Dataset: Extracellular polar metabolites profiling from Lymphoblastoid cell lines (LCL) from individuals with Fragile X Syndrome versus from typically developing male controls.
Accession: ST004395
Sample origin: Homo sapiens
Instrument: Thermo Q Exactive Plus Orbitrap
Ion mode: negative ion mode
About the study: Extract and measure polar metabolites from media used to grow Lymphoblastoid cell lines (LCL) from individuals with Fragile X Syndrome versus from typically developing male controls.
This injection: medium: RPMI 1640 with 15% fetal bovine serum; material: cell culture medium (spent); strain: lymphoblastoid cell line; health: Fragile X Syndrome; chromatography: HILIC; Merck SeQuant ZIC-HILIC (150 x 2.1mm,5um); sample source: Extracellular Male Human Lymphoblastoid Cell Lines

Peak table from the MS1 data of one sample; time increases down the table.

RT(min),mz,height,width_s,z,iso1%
8.89,125.964,1.7e5,12,-,-
8.89,274.973,1.7e5,11,-,-
8.89,323.047,1.1e5,8,-,-
8.89,356.985,9.7e4,9,-,-
8.89,301.053,6.0e4,9,1,14
8.89,103.998,5.5e4,15,-,-
8.89,336.999,5.0e4,10,-,-
8.89,274.014,4.5e4,10,-,-
8.91,114.055,4.1e5,45,-,-
8.91,232.955,8.5e4,11,1,23
8.91,98.966,6.2e4,30,-,-
8.91,133.026,5.1e4,9,-,-
8.91,143.034,4.7e4,9,-,-
8.91,274.881,4.5e4,33,-,-
8.91,323.035,4.4e4,8,1,13
8.91,330.067,5.8e4,9,-,-
8.93,160.061,1.8e5,17,-,-
8.93,157.013,1.6e5,28,-,-
8.93,206.958,1.6e5,12,-,-
8.93,212.013,1.5e5,14,-,-
8.93,111.008,1.4e5,20,-,-
8.93,112.015,9.3e4,10,-,-
8.93,342.969,8.3e4,9,-,-
8.93,144.975,5.7e4,7,-,-
8.93,230.024,5.3e4,8,-,-
8.93,178.050,5.0e4,12,-,-
8.93,229.961,4.5e4,7,-,-
8.93,132.922,4.1e4,6,-,-
8.94,287.050,3.9e5,9,1,10
8.94,320.988,1.2e5,10,-,-
8.96,207.955,1.9e5,14,-,-
8.96,143.915,1.2e5,64,-,-
8.96,132.024,7.1e4,12,-,-
8.96,309.032,6.3e4,8,-,-
8.96,322.983,5.7e4,9,-,-
8.98,154.011,3.5e5,12,-,-
8.98,217.007,1.2e5,10,-,-
8.98,194.004,9.2e4,12,-,-
8.98,316.890,7.9e4,32,1,29
8.98,171.006,6.0e4,12,-,-
8.98,110.999,5.8e4,16,-,-
8.98,172.009,5.2e4,12,-,-
8.98,331.014,4.9e4,8,-,-
9.01,162.892,5.7e4,42,-,-
9.01,191.986,5.4e4,19,-,-
9.01,132.899,5.3e4,38,-,-
9.03,146.071,1.7e5,32,-,-
9.03,161.913,1.2e5,29,-,-
9.03,234.872,1.2e5,31,-,-
9.03,238.870,1.2e5,31,-,-
9.03,122.024,1.2e5,20,-,-
9.03,273.883,1.1e5,56,-,-
9.03,96.055,9.8e4,41,-,-
9.03,211.073,9.2e4,13,-,-
9.03,120.019,8.7e4,39,-,-
9.03,140.045,8.3e4,12,-,-
9.03,158.071,7.9e4,29,-,-
9.03,242.873,7.3e4,31,-,-
9.03,110.043,7.0e4,15,-,-
9.03,135.067,6.9e4,15,-,-
9.03,239.871,6.9e4,28,-,-
9.03,212.057,5.7e4,13,-,-
9.03,215.093,5.2e4,12,-,-
9.03,137.046,5.2e4,9,-,-
9.03,123.030,5.0e4,10,-,-
9.03,176.057,5.0e4,15,-,-
9.06,130.040,4.1e5,15,-,-
9.06,260.024,4.0e5,16,-,-
9.06,112.039,3.8e5,38,-,-
9.06,216.089,1.6e5,12,-,-
9.06,196.903,1.5e5,51,-,-
9.06,164.046,1.3e5,13,-,-
9.06,183.067,1.3e5,36,-,-
9.06,190.073,1.2e5,35,-,-
9.06,108.038,1.2e5,41,-,-
9.06,161.082,1.1e5,15,-,-
9.06,152.045,1.1e5,35,-,-
9.06,138.030,9.5e4,29,-,-
9.06,169.051,9.4e4,12,-,-
9.06,178.061,9.2e4,13,-,-
9.06,146.054,9.1e4,33,-,-
9.06,191.093,7.8e4,31,-,-
9.06,213.078,7.8e4,35,-,-
9.06,236.870,7.3e4,32,-,-
9.06,142.040,6.7e4,32,-,-
9.06,190.017,6.3e4,35,-,-
9.06,165.077,6.2e4,36,-,-
9.06,182.046,6.1e4,13,-,-
9.06,172.051,6.1e4,12,-,-
9.06,176.046,5.2e4,10,-,-
9.06,115.029,5.1e4,12,-,-
9.06,203.057,5.0e4,10,-,-
9.06,115.050,4.6e4,39,-,-
9.06,189.041,4.5e4,10,-,-
9.06,217.073,4.5e4,12,-,-
9.06,239.115,4.5e4,10,-,-
9.06,141.066,4.5e4,33,-,-
9.06,153.030,4.4e4,13,-,-
9.06,219.088,4.3e4,9,-,-
9.06,218.068,4.2e4,10,-,-
9.06,180.077,4.2e4,12,-,-
9.06,269.116,4.2e4,6,-,-
9.08,192.911,1.8e5,58,-,-
9.08,166.014,8.9e4,15,-,-
9.08,90.922,7.5e4,31,-,-
9.10,240.871,1.8e5,33,-,-
9.10,237.871,1.3e5,31,-,-
9.10,159.029,1.2e5,13,-,-
9.10,282.006,7.5e4,12,1,6
9.10,131.045,7.0e4,9,-,-
9.10,126.030,4.2e4,41,-,-
9.10,261.027,4.2e4,16,-,-
9.13,101.023,4.0e5,22,-,-
9.13,103.039,8.0e4,20,-,-
9.13,135.030,6.8e4,15,-,-
9.13,235.953,6.7e4,4,-,-
9.15,99.007,4.0e5,15,-,-
9.15,146.965,3.0e5,16,-,-
9.15,274.105,2.4e5,11,1,15
9.15,216.944,9.5e4,12,-,-
9.15,202.945,9.3e4,17,-,-
9.15,264.946,5.9e4,16,-,-
9.15,154.946,5.9e4,23,-,-
9.15,122.966,5.3e4,22,-,-
9.15,94.992,4.9e4,26,-,-
9.16,253.032,3.0e5,12,1,11
9.18,172.957,1.4e5,23,-,-
9.18,275.014,9.2e4,11,1,6
9.18,323.029,6.9e4,10,1,8
9.18,228.932,5.4e4,17,-,-
9.18,246.955,5.3e4,13,-,-
9.18,606.075,5.2e4,13,-,-
9.20,178.902,1.6e5,38,-,-
9.20,404.105,1.2e5,17,1,17
9.20,92.928,7.3e4,35,-,-
9.20,296.038,6.5e4,22,-,-
9.20,180.957,5.7e4,16,-,-
9.20,132.011,4.7e4,12,-,-
9.22,74.992,1.4e5,52,-,-
9.22,162.959,1.0e5,20,-,-
9.22,178.050,5.0e4,17,-,-
9.27,93.008,2.8e5,29,-,-
9.27,116.024,1.8e5,39,-,-
9.27,123.019,1.3e5,49,-,-
9.27,196.062,1.2e5,16,-,-
9.27,174.066,1.2e5,25,-,-
9.27,94.003,1.1e5,22,-,-
9.27,162.077,1.1e5,12,-,-
9.27,212.094,1.0e5,36,-,-
9.27,158.035,9.7e4,20,-,-
9.27,199.073,8.6e4,17,-,-
9.27,182.046,8.1e4,15,-,-
9.27,135.019,7.8e4,15,-,-
9.27,151.061,7.5e4,29,-,-
9.27,148.062,6.8e4,9,-,-
9.27,98.035,6.8e4,36,-,-
9.27,193.072,6.5e4,22,-,-
9.27,91.930,6.5e4,45,-,-
9.27,162.030,6.1e4,28,-,-
9.27,188.093,6.0e4,22,-,-
9.27,217.073,5.9e4,7,-,-
9.27,147.055,5.2e4,35,-,-
9.27,100.003,5.1e4,28,-,-
9.27,117.045,4.9e4,13,-,-
9.27,108.032,4.5e4,7,-,-
9.27,164.115,4.4e4,33,-,-
9.27,206.988,4.2e4,10,-,-
9.28,258.038,5.4e4,10,-,-
9.30,175.062,3.9e5,41,-,-
9.30,172.062,2.6e5,32,-,-
9.30,198.078,1.9e5,42,-,-
9.30,133.040,1.6e5,41,-,-
9.30,158.046,1.5e5,31,-,-
9.30,214.073,1.4e5,35,-,-
9.30,135.055,1.2e5,16,-,-
9.30,166.995,9.2e4,13,-,-
9.30,174.078,8.7e4,41,-,-
9.30,205.072,8.2e4,10,-,-
9.30,176.046,7.6e4,20,-,-
9.30,172.051,6.7e4,9,-,-
9.30,199.062,6.5e4,23,-,-
9.30,215.093,5.3e4,6,-,-
9.30,115.029,4.9e4,6,-,-
9.30,145.007,4.8e4,12,-,-
9.30,158.054,4.3e4,20,-,-
9.30,218.068,4.3e4,7,-,-
9.30,146.024,4.3e4,42,-,-
9.32,300.991,9.7e4,13,-,-
9.32,366.881,5.5e4,10,-,-
9.32,365.882,5.4e4,10,-,-
9.32,90.970,5.1e4,38,-,-
9.32,170.046,4.8e4,20,-,-
9.35,200.949,3.6e5,13,-,-
9.35,200.093,9.5e4,35,-,-
9.35,229.992,7.6e4,9,-,-
9.35,368.882,7.6e4,12,1,7
9.35,164.082,7.1e4,35,-,-
9.35,176.082,5.3e4,19,-,-
9.35,362.883,4.8e4,10,-,-
9.35,156.959,4.6e4,9,-,-
9.37,244.939,3.9e5,10,-,-
9.37,252.942,2.6e5,13,-,-
9.37,227.936,1.6e5,13,-,-
9.37,544.987,8.3e4,8,1,16
9.37,117.996,5.4e4,10,-,-
9.37,254.939,5.3e4,10,-,-
9.37,226.929,4.8e4,9,-,-
9.37,407.020,4.6e4,9,1,10
9.37,201.948,4.5e4,9,-,-
9.37,523.007,1.6e5,8,1,19
9.37,534.961,1.3e5,9,1,28
9.37,556.943,6.0e4,10,1,38
9.39,151.983,3.1e5,12,-,-
9.39,132.905,2.6e5,10,-,-
9.39,501.024,2.4e5,8,1,14
9.39,251.910,2.3e5,9,-,-
9.39,141.959,1.8e5,10,-,-
9.39,100.932,1.5e5,13,-,-
9.39,240.015,8.3e4,9,-,-
9.39,74.006,8.1e4,12,-,-
9.39,278.997,6.5e4,9,-,-
9.39,251.944,6.0e4,13,-,-
9.39,344.976,4.3e4,10,-,-
9.40,276.941,1.2e5,7,1,5
9.42,185.931,2.8e5,9,-,-
9.42,338.942,1.7e5,8,-,-
9.42,202.934,7.5e4,7,-,-
9.42,294.952,4.7e4,7,-,-
9.42,91.039,4.5e4,12,-,-
9.44,358.975,2.3e5,6,1,5
9.44,193.035,1.5e5,10,-,-
9.44,380.957,9.6e4,5,-,-
9.44,216.853,8.5e4,6,-,-
9.44,176.057,4.9e4,9,-,-
9.44,193.072,4.7e4,9,-,-
9.45,478.935,4.8e4,5,-,-
9.47,336.994,2.9e5,6,-,-
9.47,274.872,2.1e5,3,-,-
9.47,124.006,6.5e4,7,-,-
9.47,328.937,6.1e4,4,-,-
9.47,456.953,5.7e4,4,-,-
9.47,178.050,5.0e4,12,-,-
9.47,392.913,4.9e4,10,-,-
9.49,296.820,4.0e5,4,1,22
9.52,303.084,1.6e5,12,-,-
9.52,103.002,9.6e4,16,-,-
9.52,229.012,6.7e4,14,-,-
9.52,98.965,4.6e4,9,-,-
9.52,167.996,4.4e4,10,-,-
9.52,148.062,4.3e4,9,-,-
9.52,454.839,4.3e4,6,-,-
9.54,119.024,1.6e5,26,-,-
9.54,135.030,8.4e4,20,-,-
9.54,143.035,7.8e4,9,-,-
9.54,158.071,6.3e4,6,-,-
9.54,227.068,4.3e4,4,-,-
9.54,210.007,4.3e4,9,-,-
9.54,134.046,4.2e4,9,-,-
9.54,95.060,4.1e4,7,-,-
9.56,118.950,1.6e5,19,-,-
9.56,128.071,4.5e4,81,-,-
9.59,390.901,2.3e5,19,-,-
9.59,71.012,1.7e5,7,-,-
9.59,136.948,1.5e5,16,-,-
9.59,276.861,1.1e5,13,-,-
9.59,138.019,5.4e4,52,-,-
9.59,322.826,4.4e4,24,-,-
9.59,88.003,4.2e4,6,-,-
9.61,334.880,4.0e5,25,-,-
9.61,108.019,3.6e5,6,-,-
9.61,160.051,2.8e5,9,-,-
9.61,196.950,2.5e5,14,-,-
9.61,80.962,2.2e5,14,-,-
9.61,156.056,1.3e5,9,-,-
9.61,163.024,1.2e5,17,-,-
9.61,135.944,9.8e4,17,-,-
9.61,205.072,8.9e4,7,-,-
9.61,446.821,7.4e4,22,-,-
9.61,110.043,6.1e4,26,-,-
9.61,72.992,6.1e4,20,-,-
9.61,180.066,5.9e4,24,-,-
9.61,170.899,5.9e4,29,-,-
9.61,227.104,5.3e4,4,-,-
9.61,257.116,5.0e4,4,-,-
9.62,230.997,5.1e4,19,-,-
9.64,132.029,3.9e5,17,-,-
9.64,178.939,1.9e5,17,-,-
9.64,198.917,1.8e5,52,-,-
9.64,436.828,1.6e5,17,-,-
9.64,534.805,1.2e5,20,-,-
9.64,610.800,1.1e5,16,-,-
9.64,316.869,1.0e5,11,-,-
9.64,398.886,9.0e4,15,-,-
9.64,136.961,6.1e4,13,-,-
9.64,510.860,6.0e4,20,-,-
9.64,259.022,5.2e4,21,-,-
9.64,586.855,4.8e4,13,-,-
9.64,79.962,4.5e4,6,-,-
9.64,298.859,4.4e4,12,-,-
9.64,333.059,7.5e4,14,1,9
9.66,78.955,1.7e5,4,-,-
9.66,488.878,1.3e5,14,-,-
9.66,416.851,5.9e4,10,-,-
9.66,250.856,5.4e4,27,-,-
9.66,532.827,5.2e4,22,-,-
9.66,608.838,4.8e4,16,-,-
9.68,121.051,3.9e5,7,-,-
9.68,71.012,2.2e5,10,-,-
9.68,181.071,1.6e5,19,-,-
9.68,131.045,9.9e4,11,-,-
9.68,238.977,9.7e4,11,-,-
9.68,179.046,6.9e4,7,-,-
9.68,117.054,5.9e4,55,-,-
9.68,232.084,5.7e4,4,-,-
9.68,252.100,5.5e4,4,-,-
9.68,447.818,5.4e4,27,-,-
9.68,126.018,4.5e4,43,-,-
9.68,308.058,4.4e4,24,-,-
9.71,99.007,1.4e5,19,-,-
9.71,78.961,1.3e5,12,-,-
9.71,221.060,5.8e4,5,-,-
9.71,232.939,5.1e4,11,-,-
9.73,412.870,1.6e5,29,-,-
9.73,168.990,1.1e5,9,-,-
9.73,165.018,5.3e4,20,-,-
9.73,97.057,4.8e4,13,-,-
9.73,237.980,4.5e4,9,-,-
9.73,136.891,4.3e4,6,-,-
9.76,312.172,5.2e4,29,-,-
9.76,595.145,5.8e4,19,-,-
9.78,412.883,2.8e5,26,-,-
9.78,141.018,1.5e5,20,-,-
9.78,265.148,1.4e5,19,1,13
9.78,196.884,1.0e5,9,-,-
9.78,143.034,5.8e4,24,-,-
9.78,229.002,4.6e4,11,-,-
9.78,358.985,4.4e4,12,-,-
9.78,83.012,4.4e4,68,-,-
9.80,311.169,2.9e5,29,-,-
9.80,96.959,2.4e5,19,-,-
9.80,423.162,2.4e5,17,1,20
9.80,174.946,2.2e5,67,-,-
9.80,125.023,2.2e5,19,-,-
9.80,225.061,2.0e5,13,-,-
9.80,434.864,1.4e5,36,-,-
9.80,339.200,1.3e5,30,1,24
9.80,409.146,1.2e5,16,-,-
9.80,170.996,1.1e5,30,-,-
9.80,532.843,8.3e4,17,-,-
9.80,97.028,7.6e4,24,-,-
9.80,110.974,6.1e4,14,-,-
9.80,454.839,4.7e4,30,-,-
9.80,164.071,4.4e4,11,-,-
9.83,254.913,4.0e5,16,-,-
9.83,176.889,2.3e5,19,-,-
9.83,129.018,9.4e4,23,-,-
9.83,299.015,6.6e4,12,-,-
9.83,239.077,5.6e4,16,-,-
9.83,103.039,4.9e4,77,-,-
9.83,434.852,4.6e4,56,1,14
9.83,134.046,4.3e4,27,-,-
9.83,236.903,2.3e5,16,-,-
9.83,494.001,4.6e4,17,-,-
9.85,98.023,4.1e5,30,-,-
9.85,198.893,3.6e5,19,-,-
9.85,278.981,2.4e5,7,1,15
9.85,149.046,2.1e5,6,-,-
9.85,277.033,1.7e5,10,1,3
9.85,225.089,1.1e5,3,-,-
9.85,174.078,1.1e5,6,-,-
9.85,159.029,1.0e5,23,-,-
9.85,120.019,1.0e5,6,-,-
9.85,297.153,9.8e4,22,-,-
9.85,147.030,8.5e4,41,-,-
9.85,182.996,8.4e4,27,-,-
9.85,174.066,8.2e4,7,-,-
9.85,176.046,7.4e4,6,-,-
9.85,185.046,6.7e4,6,-,-
9.85,170.046,6.6e4,6,-,-
9.85,437.177,6.3e4,16,-,-
9.85,140.045,5.3e4,6,-,-
9.85,164.082,5.2e4,7,-,-
9.85,138.970,5.1e4,16,-,-
9.85,314.881,4.8e4,20,-,-
9.85,554.824,4.4e4,37,-,-
9.88,152.985,2.5e5,13,-,-
9.88,180.882,1.1e5,20,-,-
9.88,354.839,1.0e5,13,1,11
9.88,180.888,6.4e4,16,-,-
9.88,119.034,5.4e4,19,-,-
9.88,91.039,4.5e4,19,-,-
9.90,336.887,1.3e5,58,-,-
9.90,232.046,8.9e4,16,-,-
9.90,196.902,8.5e4,30,-,-
9.90,275.872,6.3e4,39,-,-
9.90,199.006,4.8e4,9,-,-
9.90,298.818,4.7e4,23,-,-
9.92,214.035,2.3e5,17,-,-
9.92,220.976,7.5e4,16,-,-
9.95,131.045,6.4e4,12,-,-
